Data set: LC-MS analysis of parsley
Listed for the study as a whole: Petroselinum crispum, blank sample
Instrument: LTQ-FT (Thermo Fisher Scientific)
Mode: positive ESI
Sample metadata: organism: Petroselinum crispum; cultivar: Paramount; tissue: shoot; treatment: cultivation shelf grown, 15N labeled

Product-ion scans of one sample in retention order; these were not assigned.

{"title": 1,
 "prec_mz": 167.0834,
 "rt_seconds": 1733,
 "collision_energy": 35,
 "x": [148.903,120.925],
 "int": [5,100]}

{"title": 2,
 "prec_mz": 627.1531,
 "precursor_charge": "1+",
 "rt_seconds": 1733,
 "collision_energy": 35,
 "x": [609.298,593.810,591.434,590.398,583.071,578.163,573.346,547.317,540.270,539.235,537.303,529.190,511.083,497.306,492.246,479.284,465.100,460.514,449.312,444.826,438.956,421.219,420.124,411.218,401.232,359.109,349.186,335.249,333.155,315.034,307.130,302.962,299.180,298.228,285.173,229.218],
 "int": [11,6,3,1,8,4,5,2,2,100,4,2,3,5,1,6,5,2,3,2,3,3,1,3,2,1,12,3,4,2,2,2,2,2,1,2]}

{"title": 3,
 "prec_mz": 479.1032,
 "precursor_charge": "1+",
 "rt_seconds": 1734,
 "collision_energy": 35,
 "x": [461.226,455.538,447.176,443.195,435.284,424.918,399.125,393.306,389.227,347.285,321.288,316.824,313.339,305.082,303.327,266.168,259.243,250.110,231.025,214.070,212.987,167.883,141.088],
 "int": [73,3,4,8,24,4,5,5,8,24,7,6,5,3,6,5,5,3,100,3,11,5,5]}

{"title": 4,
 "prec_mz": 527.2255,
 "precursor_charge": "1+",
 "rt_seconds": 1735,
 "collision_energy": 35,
 "x": [509.289,508.598,455.191,441.104,379.292,365.057,351.060,323.279,321.208,279.194,220.963,207.151,167.068],
 "int": [4,2,1,1,2,4,5,3,2,4,1,2,100]}

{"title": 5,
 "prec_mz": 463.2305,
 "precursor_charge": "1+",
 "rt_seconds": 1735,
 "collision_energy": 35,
 "x": [445.255,296.984,169.082,167.956,166.975,134.915],
 "int": [2,5,3,14,100,4]}

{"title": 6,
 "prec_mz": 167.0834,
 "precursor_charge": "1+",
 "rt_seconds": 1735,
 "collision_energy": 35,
 "x": [148.904,120.925],
 "int": [5,100]}

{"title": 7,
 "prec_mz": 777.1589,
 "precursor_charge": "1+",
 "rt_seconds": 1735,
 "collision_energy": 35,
 "x": [759.302,758.269,701.304,700.314,683.276,647.211,646.324,629.159,577.299,571.149,570.114,559.229,553.189,543.193,517.144,516.357,441.081,413.191,337.210,311.211,233.034],
 "int": [10,4,19,6,3,100,34,3,2,36,7,6,2,3,2,1,1,1,2,3,2]}

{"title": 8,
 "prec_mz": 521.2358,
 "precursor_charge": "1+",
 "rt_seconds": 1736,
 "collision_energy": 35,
 "x": [515.453,486.316,477.418,463.183,428.507,420.409,403.486,392.390,390.730,389.345,377.833,374.724,319.878,319.213,316.179,305.770,300.349,299.118,248.123,213.089,168.030,167.047],
 "int": [9,19,5,5,6,10,4,4,7,5,16,8,5,9,7,5,8,11,5,7,66,100]}

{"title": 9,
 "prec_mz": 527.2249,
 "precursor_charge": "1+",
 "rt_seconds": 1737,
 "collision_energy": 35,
 "x": [511.251,509.148,488.257,437.098,361.176,265.005,167.044],
 "int": [3,10,2,2,1,1,100]}

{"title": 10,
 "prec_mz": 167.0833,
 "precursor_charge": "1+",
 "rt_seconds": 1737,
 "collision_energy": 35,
 "x": [148.880,120.967],
 "int": [5,100]}

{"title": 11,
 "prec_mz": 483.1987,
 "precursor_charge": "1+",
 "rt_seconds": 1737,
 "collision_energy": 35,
 "x": [474.283,465.177,447.307,439.143,419.895,419.150,415.234,409.176,401.003,397.048,351.318,349.185,321.242,314.321,313.230,311.323,288.728,243.043,167.062],
 "int": [9,40,6,4,4,3,4,4,5,11,5,9,18,4,29,4,4,5,100]}

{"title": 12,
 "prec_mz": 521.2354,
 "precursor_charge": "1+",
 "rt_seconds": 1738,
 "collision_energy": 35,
 "x": [504.448,503.570,491.563,477.710,476.273,463.942,454.816,408.165,407.208,400.219,394.390,388.726,371.230,361.273,305.121,300.104,246.279,202.079,189.144,168.000,167.021],
 "int": [8,5,4,5,6,5,11,7,16,8,5,5,5,5,5,6,5,9,4,98,100]}

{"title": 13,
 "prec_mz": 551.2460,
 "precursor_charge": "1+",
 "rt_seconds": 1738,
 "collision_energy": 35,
 "x": [541.547,533.277,532.418,519.003,509.824,505.776,475.033,473.994,469.678,460.828,453.148,438.002,431.335,429.506,416.740,404.031,392.970,389.383,385.254,384.162,369.044,367.055,365.309,363.945,347.183,329.375,321.274,299.140,295.242,275.185,255.804,253.096,223.166,221.183,167.082],
 "int": [4,10,7,6,2,2,3,1,2,1,4,2,1,2,4,2,1,2,4,4,1,2,2,2,3,2,1,15,5,1,1,22,5,3,100]}

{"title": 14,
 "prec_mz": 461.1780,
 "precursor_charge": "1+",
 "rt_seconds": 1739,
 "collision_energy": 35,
 "x": [443.168,314.252,167.077],
 "int": [6,1,100]}

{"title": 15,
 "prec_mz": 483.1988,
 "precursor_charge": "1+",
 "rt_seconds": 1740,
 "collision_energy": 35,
 "x": [465.320,447.003,439.084,411.219,383.135,368.337,351.277,349.122,348.428,323.400,321.177,313.358,303.135,284.948,167.049,149.183],
 "int": [17,5,10,6,1,3,6,2,2,2,11,16,8,3,100,3]}

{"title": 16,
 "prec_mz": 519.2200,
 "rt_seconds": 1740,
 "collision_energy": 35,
 "x": [509.877,505.486,503.692,501.254,485.198,483.277,472.940,455.013,452.883,447.185,445.337,420.090,415.221,414.388,403.110,402.237,387.285,385.006,381.183,362.779,357.347,351.344,335.149,323.082,317.252,305.077,299.231,282.329,263.073,235.275,233.053,166.985],
 "int": [5,2,4,18,1,2,1,2,1,1,1,2,2,1,1,4,4,2,1,1,2,1,28,1,3,2,3,1,1,1,2,100]}

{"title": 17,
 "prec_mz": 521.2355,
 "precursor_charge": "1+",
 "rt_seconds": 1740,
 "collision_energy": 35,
 "x": [513.163,503.969,478.469,461.451,440.143,424.104,408.414,407.406,404.223,400.279,390.220,389.246,387.211,375.295,361.150,345.286,248.933,236.909,168.036,167.072],
 "int": [18,9,15,9,10,11,19,22,10,10,14,5,9,13,9,9,10,10,69,100]}

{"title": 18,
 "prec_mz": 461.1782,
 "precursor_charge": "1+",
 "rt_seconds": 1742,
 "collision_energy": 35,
 "x": [443.417,420.048,314.261,195.107,192.856,167.071],
 "int": [4,1,3,1,1,100]}

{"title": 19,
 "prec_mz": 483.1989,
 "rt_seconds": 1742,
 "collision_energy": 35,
 "x": [465.169,461.375,439.285,421.152,401.797,389.277,375.250,367.090,365.269,352.652,349.258,345.236,333.068,321.174,319.196,317.017,313.304,285.131,243.072,231.005,225.146,198.834,167.070],
 "int": [23,5,3,3,4,2,8,2,5,3,5,3,2,8,4,2,20,15,4,2,2,6,100]}

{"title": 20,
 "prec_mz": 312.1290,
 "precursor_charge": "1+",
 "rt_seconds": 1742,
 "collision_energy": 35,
 "x": [276.904,266.138,259.089,249.135,230.952,126.974,104.865],
 "int": [100,1,5,8,22,1,3]}

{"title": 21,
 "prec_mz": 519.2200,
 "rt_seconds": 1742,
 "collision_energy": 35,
 "x": [502.296,501.340,500.363,487.498,483.818,474.308,473.694,447.342,398.470,397.484,388.039,379.249,369.166,352.388,335.299,333.191,316.954,300.362,299.048,286.793,281.206,275.202,263.092,252.076,235.275,216.995,167.052,155.022],
 "int": [4,32,2,3,2,1,2,1,2,3,3,1,4,2,6,3,9,2,3,2,4,3,2,2,1,2,100,1]}

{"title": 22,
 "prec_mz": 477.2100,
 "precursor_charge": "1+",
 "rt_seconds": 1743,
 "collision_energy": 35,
 "x": [467.665,459.327,430.915,417.330,363.263,349.407,347.012,329.312,311.343,275.150,237.213,167.085],
 "int": [2,23,2,2,1,2,6,5,5,2,2,100]}

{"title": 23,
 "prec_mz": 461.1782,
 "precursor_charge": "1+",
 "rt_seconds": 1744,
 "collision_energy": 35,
 "x": [443.212,438.095,425.203,417.254,404.290,397.003,314.197,167.049],
 "int": [10,1,1,3,1,1,3,100]}

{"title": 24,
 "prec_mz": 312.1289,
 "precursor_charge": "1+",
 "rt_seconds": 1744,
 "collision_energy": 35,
 "x": [276.896,266.085,259.041,248.980,248.254,230.957,126.999,104.951],
 "int": [100,1,5,9,2,22,2,3]}

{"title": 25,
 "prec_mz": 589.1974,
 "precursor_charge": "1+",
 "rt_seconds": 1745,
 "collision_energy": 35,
 "x": [580.339,571.305,557.674,547.911,546.036,529.614,525.126,524.127,523.209,503.358,497.193,492.828,472.363,469.398,467.286,459.513,456.952,442.043,441.417,427.344,413.130,407.151,377.186,374.387,372.219,359.275,343.155,298.297,241.030],
 "int": [27,57,10,14,21,7,18,100,51,10,41,11,12,10,8,13,18,22,21,24,44,15,24,10,8,14,7,22,23]}

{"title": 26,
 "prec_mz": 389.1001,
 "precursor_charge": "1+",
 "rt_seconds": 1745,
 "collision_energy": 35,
 "x": [347.931,343.027,257.061,256.058],
 "int": [2,2,100,20]}

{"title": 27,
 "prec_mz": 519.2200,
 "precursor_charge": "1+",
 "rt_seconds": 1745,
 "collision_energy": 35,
 "x": [501.388,497.720,475.319,473.120,438.300,416.251,415.173,399.007,387.235,385.292,369.307,356.976,335.032,327.286,318.235,307.140,298.963,262.916,235.254,226.066,221.138,187.131,172.987,167.015],
 "int": [100,4,6,7,3,5,14,3,8,2,5,15,17,3,1,3,7,4,2,2,2,2,2,85]}

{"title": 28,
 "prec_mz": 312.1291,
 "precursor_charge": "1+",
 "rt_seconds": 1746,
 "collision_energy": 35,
 "x": [276.884,266.096,259.129,249.130,230.924,127.010,104.948],
 "int": [100,1,5,8,22,2,3]}

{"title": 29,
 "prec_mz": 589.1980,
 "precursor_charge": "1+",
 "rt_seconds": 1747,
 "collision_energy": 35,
 "x": [571.448,556.381,553.602,524.352,523.048,501.123,500.425,497.199,465.496,451.474,442.301,441.242,429.928,428.236,427.240,413.145,397.196,348.980,338.227,325.315,294.883,266.720,266.034,261.248,260.219],
 "int": [35,9,7,100,6,5,16,9,6,7,8,5,7,6,6,6,3,4,6,4,5,5,10,6,5]}

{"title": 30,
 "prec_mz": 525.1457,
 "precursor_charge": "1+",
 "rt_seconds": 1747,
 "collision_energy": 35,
 "x": [515.521,514.156,507.197,495.091,489.380,480.544,463.494,461.256,449.441,416.405,393.352,377.264,349.370,277.101,261.105,231.053,196.984],
 "int": [78,69,100,34,58,11,26,13,25,14,22,24,40,50,10,16,14]}
